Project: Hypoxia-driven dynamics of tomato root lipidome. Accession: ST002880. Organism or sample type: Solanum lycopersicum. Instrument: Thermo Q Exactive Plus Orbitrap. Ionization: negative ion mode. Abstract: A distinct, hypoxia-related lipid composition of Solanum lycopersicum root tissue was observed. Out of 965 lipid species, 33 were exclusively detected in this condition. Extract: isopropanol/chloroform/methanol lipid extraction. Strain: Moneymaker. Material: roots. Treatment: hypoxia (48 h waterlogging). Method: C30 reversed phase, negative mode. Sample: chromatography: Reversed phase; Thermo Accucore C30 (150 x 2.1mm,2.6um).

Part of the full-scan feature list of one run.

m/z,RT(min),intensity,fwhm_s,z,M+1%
805.4864,9.76,4.9e5,8,-,-
794.4972,9.76,2.2e5,8,1,47
751.4998,9.76,1.5e5,6,-,-
101.9226,9.76,1.3e5,20,-,-
744.5226,9.76,1.2e5,8,-,-
144.9284,9.76,9.5e4,6,-,-
194.8825,9.76,9.0e4,13,-,-
478.8297,9.76,8.7e4,10,-,-
708.4613,9.76,8.2e4,6,-,-
696.4615,9.76,6.9e4,8,-,-
843.5028,9.79,5.8e5,15,1,55
700.4917,9.79,5.0e5,10,1,37
145.9300,9.79,3.5e5,40,-,-
574.4510,9.79,3.3e5,6,-,-
160.9344,9.79,2.9e5,18,-,-
256.9060,9.79,2.2e5,18,-,-
248.9602,9.79,1.8e5,18,-,-
206.8826,9.79,1.2e5,19,-,-
427.3788,9.79,1.1e5,5,-,-
852.5022,9.79,9.5e4,13,-,-
210.9158,9.79,9.4e4,40,-,-
743.4735,9.79,8.1e4,10,-,-
884.4075,9.79,6.8e4,16,-,-
277.1444,9.81,3.4e5,23,1,19
810.5289,9.81,3.0e5,6,1,36
303.8984,9.81,2.9e5,19,-,-
772.5130,9.81,2.8e5,6,1,39
199.8503,9.81,2.4e5,30,1,19
160.9173,9.81,2.0e5,45,-,-
158.9111,9.81,1.4e5,9,-,-
250.1446,9.81,1.3e5,83,-,-
336.8555,9.81,1.2e5,29,-,-
101.9399,9.81,1.2e5,39,-,-
115.8799,9.81,1.1e5,6,-,-
280.8983,9.81,9.8e4,8,-,-
784.5135,9.81,9.7e4,8,1,66
334.8546,9.81,9.2e4,20,-,-
112.9806,9.81,8.6e4,21,-,-
766.4933,9.81,8.4e4,6,-,-
455.2473,9.81,7.8e4,8,-,-
